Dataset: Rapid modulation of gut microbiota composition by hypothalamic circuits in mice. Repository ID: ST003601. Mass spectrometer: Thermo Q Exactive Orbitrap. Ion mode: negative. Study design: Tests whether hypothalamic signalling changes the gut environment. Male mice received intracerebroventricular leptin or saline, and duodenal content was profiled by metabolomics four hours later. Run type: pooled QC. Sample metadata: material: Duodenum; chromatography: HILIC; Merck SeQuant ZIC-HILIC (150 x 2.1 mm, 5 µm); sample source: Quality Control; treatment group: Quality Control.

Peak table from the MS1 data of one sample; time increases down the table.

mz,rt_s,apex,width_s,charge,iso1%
241.0583,273,1.0e5,13,-,-
306.1225,273,6.6e4,16,-,-
220.9766,273,6.6e4,16,-,-
112.9912,273,6.0e4,81,-,-
331.1035,273,5.2e4,13,-,-
310.9319,273,5.0e4,46,-,-
191.0026,273,3.9e4,16,-,-
194.1043,273,3.7e4,39,-,-
161.0114,273,3.0e4,29,-,-
180.9822,276,4.7e5,19,-,-
71.0139,276,2.2e5,29,-,-
337.0389,276,1.8e5,36,-,-
198.0274,276,1.5e5,16,-,-
439.1607,276,9.7e4,29,-,-
255.0098,276,8.9e4,62,-,-
203.0197,276,8.2e4,16,-,-
325.1844,276,5.0e4,78,-,-
185.0573,276,3.5e4,29,-,-
163.0161,276,3.3e4,108,-,-
128.9304,276,2.3e4,29,-,-
119.0363,279,4.7e5,49,-,-
113.0258,279,2.3e5,23,-,-
296.0811,279,2.1e5,20,-,-
263.0381,279,1.9e5,29,-,-
160.0448,279,1.7e5,43,-,-
101.0255,279,1.5e5,26,-,-
278.9857,279,9.8e4,20,-,-
308.0812,279,9.8e4,23,-,-
229.0098,279,8.7e4,62,-,-
241.0469,279,8.2e4,26,-,-
73.9708,279,7.9e4,49,-,-
125.0005,279,7.8e4,49,-,-
226.0361,279,7.2e4,13,-,-
290.0813,279,7.0e4,23,-,-
385.2095,279,6.5e4,19,-,-
401.1457,279,6.2e4,23,-,-
430.1944,279,5.3e4,16,-,-
396.0906,279,4.4e4,20,-,-
274.0233,279,4.0e4,33,-,-
158.9920,279,3.0e4,39,-,-
131.0362,283,5.3e5,29,-,-
66.0098,283,3.9e5,16,-,-
239.0775,283,3.1e5,29,-,-
255.0723,283,2.2e5,26,-,-
533.1654,283,2.1e5,26,1,30
276.9889,283,1.5e5,16,-,-
350.1281,283,1.5e5,33,-,-
347.1352,283,1.4e5,20,-,-
240.0646,283,1.1e5,10,-,-
132.0316,283,1.0e5,20,-,-
136.8929,283,7.1e4,20,-,-
499.2730,283,6.1e4,26,-,-
721.5037,283,5.7e4,23,-,-
63.9926,283,5.7e4,46,-,-
218.0133,283,5.3e4,23,-,-
509.2388,283,4.1e4,26,-,-
91.0132,283,4.0e4,68,-,-
92.9755,283,4.0e4,91,-,-
83.0142,283,2.9e4,23,-,-
134.8959,286,1.5e5,30,-,-
163.0623,286,1.5e5,26,-,-
186.0419,286,5.9e4,29,-,-
137.0005,286,5.8e4,49,-,-
164.0478,286,5.4e4,39,-,-
138.0572,286,2.9e4,36,-,-
250.0681,289,5.7e5,17,1,8
291.0833,289,4.9e5,13,1,16
281.0544,289,4.3e5,17,-,-
83.0255,289,3.0e5,49,-,-
223.0499,289,2.9e5,13,-,-
228.9826,289,2.1e5,179,-,-
245.0779,289,1.7e5,13,-,-
308.0735,289,1.6e5,13,-,-
168.0160,289,1.3e5,23,-,-
236.0603,289,1.3e5,13,-,-
283.0516,289,1.3e5,13,-,-
124.0165,289,1.1e5,68,-,-
138.0320,289,9.1e4,52,-,-
127.0162,289,9.0e4,59,-,-
155.8753,289,8.6e4,17,-,-
72.9933,289,7.4e4,33,-,-
69.0095,289,5.8e4,52,-,-
138.8614,289,5.1e4,20,-,-
190.0190,289,4.9e4,33,-,-
88.0046,289,4.2e4,143,-,-
318.9630,289,4.1e4,30,-,-
154.0270,289,3.8e4,20,-,-
249.0612,289,3.8e4,20,-,-
158.0106,289,3.7e4,23,-,-
134.8662,293,6.6e5,23,-,-
570.3111,293,5.3e5,23,1,28
169.0516,293,5.1e5,52,1,9
259.0223,293,5.1e5,17,1,8
273.0200,293,4.8e5,56,-,-
66.0097,293,4.1e5,52,-,-
245.1143,293,4.1e5,17,-,-
154.9998,293,4.0e5,33,1,7
231.9319,293,3.3e5,30,-,-
207.0516,293,3.3e5,20,-,-
99.0097,293,3.2e5,30,-,-
